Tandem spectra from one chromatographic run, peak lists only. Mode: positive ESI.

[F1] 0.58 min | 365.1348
80.9504 4
119.0834 4
156.0780 5
162.0796 3
164.0321 5
177.0080 5
185.0459 4
203.0567 4
244.0386 5
252.9299 4
265.0426 4
286.0198 3
308.9792 5
337.1054 4
341.2214 4
347.3108 4
365.1384 100

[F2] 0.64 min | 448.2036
105.0310 7
132.1015 7
139.1265 14
140.9971 6
201.0735 13
204.0757 6
218.1441 8
223.0618 5
225.1798 7
230.0569 7
232.1053 5
245.0426 7
249.1727 5
254.1839 5
256.7388 7
260.0348 5
272.1317 5
272.8691 6
274.1551 5
278.0914 5
291.1018 5
294.9370 5
331.9686 5
349.1284 4
354.0042 4
359.2184 5
361.3102 6
372.0335 6
374.1491 4
388.1833 7
388.9590 5
402.9558 7
406.2026 4
407.0406 5
430.1904 8
448.2052 100

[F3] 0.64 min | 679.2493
116.0757 7
144.0635 7
206.9288 6
219.0148 6
224.9372 7
243.0830 6
249.0528 6
259.0750 5
280.9023 6
282.9823 5
286.0277 5
302.9755 7
310.0204 10
319.9980 5
321.1381 5
324.9177 7
337.1045 36
338.1086 19
339.0501 5
365.1351 100
366.1378 15
381.1504 5
449.0244 5
463.0168 5
474.9958 7
479.4863 6
528.9626 6
539.4240 6
548.9464 6
579.9968 7
589.0884 6
622.0419 6
638.2896 5
660.6956 7
664.0438 7
677.0745 5

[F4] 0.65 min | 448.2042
113.0694 5
127.0840 6
131.0661 8
159.0582 10
165.0078 5
169.0884 7
182.9730 6
183.1041 7
201.0693 11
202.8918 11
209.0082 7
215.1002 5
215.1828 5
225.0661 5
229.0932 7
240.1707 12
250.2738 8
276.8775 6
276.9224 6
293.1208 6
315.9788 6
342.0708 8
347.1022 6
354.1979 5
360.1353 9
364.2339 5
367.1114 6
371.9960 6
374.1673 12
381.1271 6
382.2344 7
390.1684 7
397.0492 11
431.1800 6
446.2413 8
448.2064 100

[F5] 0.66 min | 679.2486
76.0466 5
98.0586 4
125.0325 4
217.0066 5
234.9653 6
268.9239 4
289.9349 3
291.0386 6
323.3545 5
337.1021 63
338.1104 6
339.1118 5
349.1432 4
365.1369 100
366.1411 25
367.1371 15
373.0327 4
402.0174 4
410.9940 4
415.9143 3
422.9723 4
448.9760 3
455.0665 4
486.9363 4
503.3047 5
512.9927 8
517.7420 3
545.0744 4
549.4738 3
558.9974 4
567.0099 5
568.9521 3
581.5638 4
597.2905 4
609.4474 5
623.0447 3

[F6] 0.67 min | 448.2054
123.0592 7
127.0854 7
142.0863 6
142.9465 8
146.1656 9
164.9701 9
172.9469 9
179.0693 5
181.0728 7
201.0661 6
208.1478 7
226.9955 9
227.9744 11
235.0524 6
254.8419 6
257.1974 5
266.9745 12
268.9832 6
279.0960 6
289.1684 6
290.9274 5
316.9556 5
320.1476 5
337.1067 5
337.1649 5
369.2229 9
369.3461 5
371.0258 7
389.1710 5
399.9232 5
408.1846 7
427.0718 5
431.3473 5
446.2311 9
446.6529 10
448.2077 100

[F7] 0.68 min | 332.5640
105.0333 4
123.0544 12
136.0602 13
149.0594 100
150.0623 8

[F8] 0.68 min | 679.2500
190.0763 5
204.0811 4
211.0937 6
220.0708 4
237.0083 9
242.8235 5
290.8725 5
297.0520 8
326.9411 5
330.9532 5
337.1078 42
338.1089 14
340.9544 7
356.9696 6
358.9380 4
365.0394 10
365.1348 100
366.1406 17
367.1359 6
367.1589 4
422.4830 6
430.8470 4
440.7938 3
464.8104 6
479.0746 3
480.8969 4
505.9173 4
518.0613 4
519.6786 4
520.8688 3
558.4341 3
565.9515 4
570.9144 4
607.1635 3
609.9908 3
655.9899 5

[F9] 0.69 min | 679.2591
178.0781 6
185.0414 7
199.1083 9
230.9438 7
262.9443 8
300.0647 8
303.1236 7
304.9917 8
337.1061 83
338.1049 43
339.1206 11
358.3713 9
358.9359 7
365.1335 100
366.1401 43
372.7792 10
372.9997 10
401.0902 7
446.8206 7
453.4231 7
473.5604 9
512.9767 10
517.2483 7
517.4650 8
517.9437 8
534.9210 7
544.9219 6
565.1053 13
568.9079 6
570.9730 11
586.9819 6
590.3748 8
596.3275 8
629.3986 7
669.7530 8
673.3401 7

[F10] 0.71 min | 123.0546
81.9845 24
85.0284 41
96.0480 40
114.9555 33
116.0026 19
123.0518 100

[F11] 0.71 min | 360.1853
85.0265 8
91.0376 6
119.9506 4
123.0583 7
129.1007 6
136.1124 6
140.0625 17
141.0870 6
144.0643 6
156.9292 6
163.0413 5
163.0757 100
189.9849 9
205.0171 8
211.1296 5
214.0717 6
217.9522 7
226.0653 5
253.0585 8
256.9640 5
294.9232 6
303.8885 6
305.1065 4
311.1085 11
315.1278 8
322.1761 6
357.6549 5
358.1069 5
360.1833 6

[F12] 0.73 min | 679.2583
97.0305 6
138.0608 7
181.0852 7
202.9633 4
235.0834 4
252.1289 6
253.9055 5
295.9096 4
308.8940 5
337.1048 64
338.1009 13
341.0472 5
365.1327 100
365.2339 5
366.1425 31
385.0857 4
396.4194 6
408.8011 6
423.9378 5
438.8939 5
448.2008 6
467.9422 4
468.9622 4
501.4373 7
516.7775 4
520.8485 4
531.4976 4
533.3932 5
541.7798 4
548.0886 4
549.0298 4
555.7822 4
576.9450 4
578.9070 5
603.0305 5
606.7943 4

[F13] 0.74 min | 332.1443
105.0346 7
123.0559 10
136.0610 11
149.0595 100
150.0615 14

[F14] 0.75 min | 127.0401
84.9593 24
99.0028 4
108.0442 5
109.0221 3
121.9819 4
127.0379 100

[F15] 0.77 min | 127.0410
81.0404 2
84.0372 2
84.9581 11
108.0314 2
108.0444 3
109.0560 2
110.0605 3
120.9823 2
127.0377 100

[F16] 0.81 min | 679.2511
177.0195 7
221.7491 8
226.8632 7
239.9770 12
263.9720 6
276.0025 11
294.1602 6
304.9008 7
312.8024 8
313.2076 6
321.0729 9
327.9980 8
337.1057 87
338.1069 22
347.1806 9
351.0634 6
365.0536 15
365.1353 100
366.0438 5
366.1348 45
369.0685 6
375.8610 14
439.9746 7
470.0128 9
528.7125 7
535.0789 7
558.0756 7
571.8824 6
578.1884 10
587.1013 9
587.1917 8
590.7878 6
604.0654 8
621.1161 7
621.8706 7
637.3268 6

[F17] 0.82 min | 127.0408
84.9590 31
99.0267 5
102.9715 11
110.0329 9
127.0383 100

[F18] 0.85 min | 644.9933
126.0225 40
149.0619 100
197.0037 56
198.0757 37
198.9592 31
220.8721 37
226.9521 27
250.9874 45
252.9565 44
273.0657 52
276.8832 39
297.0043 29
313.9738 34
316.8301 31
322.3861 31
337.0958 40
337.1185 60
338.1086 32
339.9988 31
365.1483 37
421.8175 42
426.9555 45
435.1467 35
440.9338 32
464.1332 35
475.1062 47
483.8895 31
508.3264 40
532.7352 32
539.9564 39
540.9528 35
541.0645 32
583.8450 45
587.3044 32
605.5196 58
612.8361 29

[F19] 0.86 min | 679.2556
267.9591 5
319.0280 5
329.0277 9
337.1041 74
337.1994 5
338.1067 10
351.0118 7
365.1375 100
366.1325 9
367.0225 5
367.1375 9
367.2169 6
381.1689 4
390.9431 5
401.1140 7
408.8276 5
428.1490 5
451.1029 4
458.3134 5
462.4088 7
465.9946 5
483.4632 13
497.2812 11
512.9099 7
519.5403 5
526.3005 7
564.4779 7
577.7224 5
589.3065 6
602.3486 7
606.8075 5
622.0084 6

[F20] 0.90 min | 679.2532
182.9929 8
199.1032 8
204.0864 5
209.9931 4
277.1041 4
285.7150 6
334.8582 7
337.0697 5
337.1033 77
338.1125 7
339.1078 5
356.9660 4
357.0335 3
365.1360 100
365.2192 5
366.1392 25
368.9797 5
369.1059 4
392.0842 4
406.4748 5
407.0129 5
435.1301 5
449.1291 5
472.5780 5
496.8661 5
503.5336 4
504.9032 4
524.7628 4
532.1372 3
544.9097 4
562.0261 5
564.1117 4
567.9373 7
579.0737 4
583.9626 4
606.9501 5

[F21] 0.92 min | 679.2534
241.0117 3
261.0528 6
286.1396 4
287.0199 6
287.1320 3
288.0409 3
294.9798 3
310.8174 4
312.9592 4
331.0005 5
332.9757 6
337.1049 49
338.1029 8
365.1335 100
366.1396 20
367.1516 4
368.1429 4
369.6665 4
384.9399 4
389.1613 5
428.8297 3
432.8832 5
468.7960 6
485.0196 4
486.0663 5
488.0227 4
493.1526 3
495.0893 5
502.4074 3
514.9494 4
564.7949 5
577.1545 4
601.4938 5
622.0095 3
638.8787 3

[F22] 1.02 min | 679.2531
151.0196 10
266.9707 4
337.1017 22
338.1174 19
351.6930 7
354.9395 6
358.8587 6
363.0707 4
363.1852 6
365.1355 100
366.1367 21
366.9224 5
367.1327 4
369.8879 4
386.8348 5
453.0229 6
458.9935 4
466.9669 5
468.0963 5
471.9617 6
473.8049 4
485.8191 6
500.5105 6
506.9001 5
514.9222 5
519.9037 5
527.0549 7
533.9421 6
546.9575 5
549.9473 6
550.1385 4
554.9038 10
561.4413 5
583.1869 4
655.5466 5
676.1397 4

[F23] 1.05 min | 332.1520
105.0321 12
123.0543 3
149.0601 100
150.0617 15

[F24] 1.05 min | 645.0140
149.0606 65
149.9911 36
168.0653 30
234.9035 54
235.9322 25
246.9886 39
278.9994 29
291.2428 28
304.0385 25
315.1254 34
333.2115 39
337.1031 29
368.8949 30
383.0126 25
403.9973 25
438.9597 25
439.3238 35
446.9584 21
483.5273 30
494.8944 23
501.0791 28
512.8073 29
517.9516 28
529.0042 20
532.1008 25
549.0117 40
589.5126 31
607.1011 26
609.1290 65
627.7131 21
628.0696 25
642.2774 24
645.0139 100

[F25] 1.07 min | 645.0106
149.0598 64
199.1014 80
235.0632 36
316.1258 29
331.2150 55
334.2025 31
337.0981 100
339.0328 44
353.9959 36
373.9620 33
380.3015 44
380.8895 47
402.9698 51
417.9242 44
418.9622 35
419.1508 33
430.9649 44
441.2370 53
445.2319 36
445.9221 45
467.9860 33
477.1082 35
485.3570 33
495.4734 64
512.2516 53
533.1285 71
533.9986 31
551.9989 42
561.1485 33
596.7134 44
627.1973 31

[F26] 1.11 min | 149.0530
82.9818 11
103.0593 19
105.0323 100
115.9910 16
122.0173 25
130.0031 9

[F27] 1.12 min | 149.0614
89.0751 3
90.9035 2
95.0503 6
105.0326 15
106.0346 2
106.8909 2
122.0195 4
149.0594 100

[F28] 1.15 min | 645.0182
105.0370 14
126.0573 10
149.0578 32
261.0324 12
268.9936 14
272.9231 19
274.9828 27
278.1002 15
282.0828 13
303.9692 14
308.8961 16
324.0099 12
337.0947 24
337.2108 12
341.1673 11
349.9420 15
368.9644 25
375.9062 14
399.7736 18
400.0387 20
433.7493 13
435.1380 14
454.9932 12
460.3621 19
469.0427 11
493.8941 11
505.4298 19
518.8058 13
521.6187 15
526.9414 21
538.4252 18
542.0198 14
563.2485 11
564.7849 10
603.0060 11
645.0133 100

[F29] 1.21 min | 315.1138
105.0325 12
149.0597 100
150.0611 15

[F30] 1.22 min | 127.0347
84.9594 100
85.9649 8
99.0812 17
102.9597 8
108.0424 13
109.0328 15
120.9775 11

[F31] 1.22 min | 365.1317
83.0240 36
136.0607 25
149.0741 34
152.0645 39
163.0580 25
179.0969 24
238.0636 30
241.2188 27
263.0768 34
275.0437 40
277.7545 27
282.9980 34
291.0445 37
293.9700 27
294.9868 40
296.0357 28
298.9492 24
305.8852 100
342.8956 24
360.8012 51
363.2804 36

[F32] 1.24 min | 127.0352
83.0887 4
84.0462 4
84.9470 11
84.9597 22
85.0752 6
102.9713 6
114.0286 5
120.9788 4
124.0325 9
127.0382 100

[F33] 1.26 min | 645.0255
149.0598 41
151.0658 52
158.9597 59
189.0412 78
227.0336 52
239.0831 31
249.9549 52
255.0380 34
274.2846 34
316.1260 50
337.0856 29
375.3657 38
395.8128 41
400.1173 43
417.1848 29
433.1574 47
446.8749 33
469.0353 45
473.9634 52
491.9506 33
502.6537 50
502.9161 69
502.9808 33
510.9863 31
514.8934 34
519.9109 47
520.5582 48
529.0333 69
531.0200 41
534.8566 59
556.6937 31
567.0315 50
615.1089 34
637.9850 33
641.5192 50
645.0180 100

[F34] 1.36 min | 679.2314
90.9775 4
258.9150 6
278.9562 6
288.8850 5
315.0669 5
316.9102 8
337.1024 58
338.1064 8
363.2137 4
365.1322 100
366.1383 21
367.0496 4
367.1462 6
384.8770 6
386.0468 4
413.8625 6
445.0471 5
465.9755 7
472.1281 5
473.0278 5
502.9327 7
505.3084 4
519.0714 6
531.9241 5
545.5245 4
546.8124 7
546.9421 6
588.8818 5
614.0171 7
623.0344 4

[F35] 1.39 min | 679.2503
264.2229 5
290.9352 7
320.8842 5
332.9886 9
337.0096 8
337.0953 26
338.0988 12
341.1042 8
344.8685 8
353.0359 4
365.0867 12
365.1374 100
366.1362 31
399.1125 7
400.2498 6
412.3304 5
418.9189 8
464.8885 5
466.0022 7
518.7236 10
525.9304 7
527.0277 6
544.0285 6
547.6069 7
584.6622 5
621.0020 6
622.0189 4
633.1086 5

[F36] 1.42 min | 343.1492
105.0402 18
149.0565 7
163.0722 100
164.0779 14
197.0116 5
199.1180 5
240.9385 4
242.0300 5
252.0511 6
255.0648 7
263.1166 7
270.9970 8
273.1035 9
278.8818 7
283.0371 6
297.1065 5
302.9640 5

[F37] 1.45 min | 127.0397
82.0711 4
84.9585 41
102.9730 9
108.0459 5
127.0378 100

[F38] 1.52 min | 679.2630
105.0223 7
191.0284 5
245.0659 5
283.9901 8
286.0723 8
294.0364 8
337.1019 59
338.0465 7
338.1090 46
360.9656 5
363.1674 6
365.1345 100
366.1321 29
367.1354 4
386.8021 5
435.2919 8
450.0109 10
461.4895 8
472.1718 5
490.9897 6
503.9083 8
513.5422 8
521.0075 5
527.4841 6
534.3763 8
549.1410 7
561.0850 5
566.4166 6
574.7819 5
585.9563 5
590.6204 7
592.9866 6
597.0817 5
600.0647 5
657.9704 7
676.6122 5

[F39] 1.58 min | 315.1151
105.0327 11
149.0589 100
150.0616 14

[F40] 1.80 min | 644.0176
149.0577 10
150.0620 6
182.9677 4
185.0519 8
204.0928 5
213.9882 4
257.0842 6
270.8579 8
270.9716 6
306.8991 5
328.8979 5
331.1423 6
331.1815 5
332.9925 5
335.1866 5
379.8821 5
407.0499 5
411.8372 6
428.9158 6
430.9960 5
432.9134 7
460.5280 6
467.9280 4
469.0508 5
478.0111 7
485.5184 6
490.4021 5
507.9052 5
526.8877 4
553.2995 5
556.8513 5
558.0239 5
560.8520 4
584.0900 7
625.2820 4
644.0135 100

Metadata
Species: Homo sapiens
Mass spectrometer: impact
Study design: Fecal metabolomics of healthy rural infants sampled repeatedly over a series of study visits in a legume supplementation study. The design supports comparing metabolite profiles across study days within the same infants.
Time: day 0
Method: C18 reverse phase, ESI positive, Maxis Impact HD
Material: feces
Clinical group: healthy
Extract: ethanol-water (9:1)
Title: Malawi Legume Study
Repository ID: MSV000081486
